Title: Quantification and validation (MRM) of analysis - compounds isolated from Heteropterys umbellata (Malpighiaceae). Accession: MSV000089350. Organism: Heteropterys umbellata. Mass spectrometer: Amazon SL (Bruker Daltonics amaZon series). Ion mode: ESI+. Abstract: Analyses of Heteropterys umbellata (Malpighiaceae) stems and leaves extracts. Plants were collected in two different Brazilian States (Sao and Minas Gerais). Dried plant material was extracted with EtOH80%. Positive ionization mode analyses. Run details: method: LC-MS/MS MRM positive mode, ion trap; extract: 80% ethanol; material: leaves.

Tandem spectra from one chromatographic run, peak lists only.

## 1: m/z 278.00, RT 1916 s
masses = [277.97, 278.15, 275.74];
heights = [100, 48, 6];

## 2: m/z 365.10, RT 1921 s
masses = [364.93, 365.19, 363.06, 363.26, 365.46];
heights = [100, 91, 50, 25, 4];

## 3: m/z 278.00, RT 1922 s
masses = [277.95, 278.29, 275.74];
heights = [100, 9, 9];

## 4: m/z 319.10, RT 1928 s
masses = [319.14, 317.21, 316.97];
heights = [100, 30, 19];

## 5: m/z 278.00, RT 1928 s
masses = [277.93, 278.13, 276.16, 278.32];
heights = [100, 23, 18, 3];

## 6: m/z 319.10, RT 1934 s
masses = [319.12, 317.22, 316.97];
heights = [100, 38, 12];

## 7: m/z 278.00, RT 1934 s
masses = [277.93, 278.13, 276.11, 276.49];
heights = [100, 75, 29, 9];

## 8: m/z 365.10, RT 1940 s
masses = [365.06, 365.28];
heights = [100, 41];

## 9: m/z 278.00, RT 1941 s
masses = [278.08, 276.02, 276.49];
heights = [100, 9, 5];

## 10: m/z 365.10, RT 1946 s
masses = [365.09, 365.26, 363.21];
heights = [100, 60, 11];

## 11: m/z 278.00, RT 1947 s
masses = [278.06, 275.99];
heights = [100, 2];

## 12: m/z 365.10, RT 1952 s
masses = [365.13, 364.75, 363.21, 365.34];
heights = [100, 25, 11, 7];

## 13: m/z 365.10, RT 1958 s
masses = [365.16, 364.08, 364.75];
heights = [100, 22, 13];

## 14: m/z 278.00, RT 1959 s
masses = [278.10, 276.49, 278.22, 276.09];
heights = [100, 31, 23, 13];

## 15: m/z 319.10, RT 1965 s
masses = [319.08, 315.96];
heights = [100, 4];

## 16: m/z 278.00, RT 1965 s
masses = [278.13, 275.97];
heights = [100, 25];

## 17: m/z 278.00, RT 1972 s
masses = [278.02, 276.01, 278.23];
heights = [100, 99, 25];

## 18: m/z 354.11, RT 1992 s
masses = [331.34, 354.34, 295.25, 313.26, 335.22, 331.81, 317.21, 209.02, 235.19, 320.95, 332.55, 336.04, 123.28, 153.14, 333.29, 205.07, 294.08, 284.83];
heights = [100, 19, 15, 13, 13, 10, 5, 5, 5, 4, 3, 3, 3, 2, 2, 2, 2, 2];

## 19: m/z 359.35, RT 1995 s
masses = [359.34, 331.27, 311.27, 332.44, 341.22, 197.06, 240.95, 295.28, 208.99, 331.76, 342.03, 211.04, 230.19, 270.97, 283.14, 313.21, 312.20, 213.08, 182.07, 200.07, 222.94, 237.07, 294.14, 324.20, 329.31, 175.01];
heights = [100, 11, 3, 2, 2, 2, 1, 1, 1, 1, 1, 1, 1, 1, 1, 1, 1, 1, 1, 1, 1, 1, 1, 1, 1, 1];

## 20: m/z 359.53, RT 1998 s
masses = [359.32, 359.83, 331.27, 341.24, 311.19, 271.10, 210.17, 313.32, 137.18, 210.95, 325.32, 283.07, 197.05, 331.71, 329.34, 256.82];
heights = [100, 11, 8, 2, 1, 1, 1, 1, 1, 1, 1, 1, 1, 1, 1, 1];

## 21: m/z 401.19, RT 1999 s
masses = [327.09, 271.04, 197.07, 253.06, 181.09, 255.13, 229.07, 384.20, 211.09, 382.00, 183.04, 383.30, 137.26, 326.24, 349.07, 343.05, 391.82, 123.19, 359.32, 194.95, 286.88, 251.32, 153.07, 303.15, 314.82, 299.07, 270.07, 125.07, 139.20, 313.19, 277.07, 334.09, 198.95, 338.07, 121.32, 179.07];
heights = [100, 100, 88, 55, 43, 39, 39, 34, 31, 31, 30, 29, 29, 27, 27, 27, 26, 26, 26, 25, 25, 24, 22, 21, 21, 21, 21, 20, 18, 18, 17, 16, 16, 16, 15, 15];

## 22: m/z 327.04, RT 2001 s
masses = [207.07, 165.20, 179.07, 123.32, 195.07, 255.07, 137.20, 234.95, 207.54, 165.66, 179.50];
heights = [100, 85, 66, 65, 53, 49, 44, 34, 6, 5, 3];

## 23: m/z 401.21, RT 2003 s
masses = [271.08, 327.14, 253.08, 383.16, 181.08, 210.98, 193.27, 123.24, 268.96, 311.13, 195.07, 262.19, 341.07, 254.07, 198.95, 241.00, 286.20, 309.03, 372.70, 139.09, 194.03, 268.00, 371.32, 183.07, 313.20, 252.06, 155.32, 255.04, 343.02, 196.93, 251.00, 227.07, 348.19, 220.95, 341.86, 222.95];
heights = [100, 64, 63, 62, 45, 37, 31, 31, 30, 30, 29, 29, 28, 25, 25, 25, 20, 19, 19, 18, 18, 18, 18, 18, 17, 17, 16, 16, 15, 14, 14, 14, 13, 12, 12, 11];

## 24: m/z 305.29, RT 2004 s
masses = [305.10, 192.95, 305.52, 193.41, 193.86, 286.06, 287.09, 183.20, 289.11, 185.02, 269.07, 127.07, 99.32];
heights = [100, 97, 12, 10, 6, 4, 3, 3, 3, 3, 3, 2, 2];

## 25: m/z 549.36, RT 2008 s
masses = [271.03, 531.27, 475.18, 213.10, 183.10, 401.21, 267.11, 299.28, 513.15, 515.20, 197.00, 327.13, 210.95, 495.32, 497.32, 285.08, 343.10, 345.06, 311.06, 461.21, 210.19, 359.15, 402.09, 341.05, 283.07, 195.03, 380.95, 502.11, 463.09, 271.52, 419.22, 241.16, 387.07, 179.14, 351.10, 301.25];
heights = [100, 62, 60, 31, 30, 29, 29, 28, 27, 26, 26, 25, 25, 24, 24, 22, 22, 21, 21, 20, 19, 19, 18, 17, 17, 17, 16, 16, 16, 15, 15, 14, 14, 14, 14, 13];

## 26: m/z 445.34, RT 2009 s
masses = [388.20, 404.70, 254.24, 285.44, 397.94, 340.95, 400.20, 297.19, 426.84, 424.95, 386.08, 358.32, 265.20, 284.82, 216.95, 294.07, 167.08, 427.23, 357.20, 227.94, 388.65, 371.19, 254.65, 405.16, 297.65, 398.40, 400.65, 341.41, 285.91, 425.37, 386.48];
heights = [100, 85, 83, 76, 67, 65, 61, 61, 54, 52, 36, 32, 29, 26, 24, 19, 19, 17, 10, 9, 7, 7, 7, 6, 5, 5, 5, 5, 5, 3, 3];
